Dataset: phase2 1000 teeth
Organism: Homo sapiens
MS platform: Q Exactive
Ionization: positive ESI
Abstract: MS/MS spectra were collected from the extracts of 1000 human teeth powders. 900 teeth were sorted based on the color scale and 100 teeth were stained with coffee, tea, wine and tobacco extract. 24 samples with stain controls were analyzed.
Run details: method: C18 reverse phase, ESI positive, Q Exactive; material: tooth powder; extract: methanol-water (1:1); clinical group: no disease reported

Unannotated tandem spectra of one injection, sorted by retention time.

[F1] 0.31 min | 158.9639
90.9766[100.0]
99.0916[10.4]
100.0756[86.4]
114.0549[4.9]
127.0865[4.0]
141.1021[11.7]
142.0973[11.6]

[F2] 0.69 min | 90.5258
79.0180[100.0]
88.0232[42.3]

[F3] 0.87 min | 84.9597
84.9598[100.0]
85.0285[12.8]
85.0397[27.4]
85.0476[19.1]
85.0649[3.7]
85.0761[22.1]
85.0843[5.0]

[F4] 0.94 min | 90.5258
79.0180[100.0]
88.0232[42.1]

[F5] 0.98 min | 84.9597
84.9598[100.0]
85.0285[10.5]
85.0397[23.2]
85.0475[13.3]
85.0649[3.8]
85.0762[17.4]
85.0844[3.1]

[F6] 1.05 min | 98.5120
77.9988[9.2]
81.0337[4.6]
87.0041[100.0]
90.9477[11.8]
96.0094[8.9]

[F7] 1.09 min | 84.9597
84.9598[100.0]
85.0286[10.9]
85.0398[24.3]
85.0475[11.6]
85.0650[8.4]
85.0761[19.0]
85.0843[4.0]

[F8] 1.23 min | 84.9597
84.9598[100.0]
85.0285[9.5]
85.0398[22.0]
85.0475[11.3]
85.0648[5.6]
85.0761[13.6]
85.0843[4.0]

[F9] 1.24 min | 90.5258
79.0180[100.0]
88.0231[49.6]

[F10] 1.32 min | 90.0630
79.0180[100.0]
87.0040[4.9]
88.0233[50.9]
90.0631[14.8]

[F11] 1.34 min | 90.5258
79.0181[100.0]
88.0232[36.3]

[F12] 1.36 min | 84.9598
84.9598[100.0]
85.0284[11.4]
85.0397[23.8]
85.0476[17.2]
85.0648[5.8]
85.0760[17.8]
85.0844[4.2]

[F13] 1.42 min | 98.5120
77.9989[8.9]
87.0041[100.0]
90.9476[11.9]
96.0093[9.0]

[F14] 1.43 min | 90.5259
79.0181[100.0]
88.0232[35.2]

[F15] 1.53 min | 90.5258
79.0180[100.0]
88.0232[49.7]

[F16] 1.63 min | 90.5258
79.0180[100.0]
88.0232[46.7]

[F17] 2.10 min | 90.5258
79.0180[100.0]
88.0231[43.6]

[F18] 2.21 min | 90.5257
76.5152[16.8]
79.0181[100.0]
88.0233[51.1]

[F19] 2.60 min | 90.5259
79.0180[100.0]
88.0231[47.0]

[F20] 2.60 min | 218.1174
88.0757[10.8]
103.0541[5.8]
106.0862[3.3]
107.0491[5.7]
131.0491[86.2]
147.0441[3.2]
200.1063[7.5]
200.2004[3.7]
218.1155[100.0]

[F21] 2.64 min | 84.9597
84.9597[100.0]
85.0284[9.3]
85.0397[40.6]
85.0649[4.5]
85.0761[24.8]
85.0843[5.6]

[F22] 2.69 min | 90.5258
79.0179[100.0]
88.0229[37.4]

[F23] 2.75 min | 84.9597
84.9597[100.0]
85.0397[46.5]
85.0479[12.5]
85.0760[28.1]
85.0841[6.8]

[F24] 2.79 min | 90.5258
79.0180[100.0]
88.0233[42.9]

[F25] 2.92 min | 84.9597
84.9598[100.0]
85.0284[9.2]
85.0398[44.4]
85.0478[9.9]
85.0762[36.3]

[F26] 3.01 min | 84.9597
82.8735[2.7]
84.9598[100.0]

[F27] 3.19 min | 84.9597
84.9598[100.0]
85.0397[38.1]
85.0475[9.2]
85.0762[25.9]
85.0841[4.0]

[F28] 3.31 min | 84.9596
84.9597[100.0]
85.0285[6.0]
85.0398[38.6]
85.0476[6.1]
85.0651[4.5]
85.0760[26.3]
85.0840[3.7]

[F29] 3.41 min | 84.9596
84.9597[100.0]
85.0396[41.2]
85.0476[6.1]
85.0762[30.0]

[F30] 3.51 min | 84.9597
84.9598[100.0]
85.0399[46.3]
85.0477[6.6]
85.0761[37.7]
85.0840[6.3]

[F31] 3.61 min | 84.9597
84.9598[100.0]
85.0397[56.2]
85.0759[39.5]

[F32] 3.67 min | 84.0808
75.0655[2.7]
84.0809[100.0]

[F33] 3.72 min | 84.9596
78.0904[2.8]
84.9598[100.0]

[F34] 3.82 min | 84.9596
84.9597[100.0]
85.0397[48.6]
85.0476[8.3]
85.0760[45.1]
85.0844[7.0]

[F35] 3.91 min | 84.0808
84.0445[100.0]
84.0809[49.5]

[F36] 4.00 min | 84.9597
84.9112[4.3]
84.9599[100.0]
85.0398[60.4]
85.0762[49.3]
85.0842[7.5]

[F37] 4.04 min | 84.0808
81.2066[2.2]
84.0809[100.0]

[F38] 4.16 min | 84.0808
81.9803[2.7]
84.0809[100.0]

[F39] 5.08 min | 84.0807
84.0445[100.0]
84.0808[28.9]

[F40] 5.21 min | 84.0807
84.0445[100.0]
84.0808[30.7]
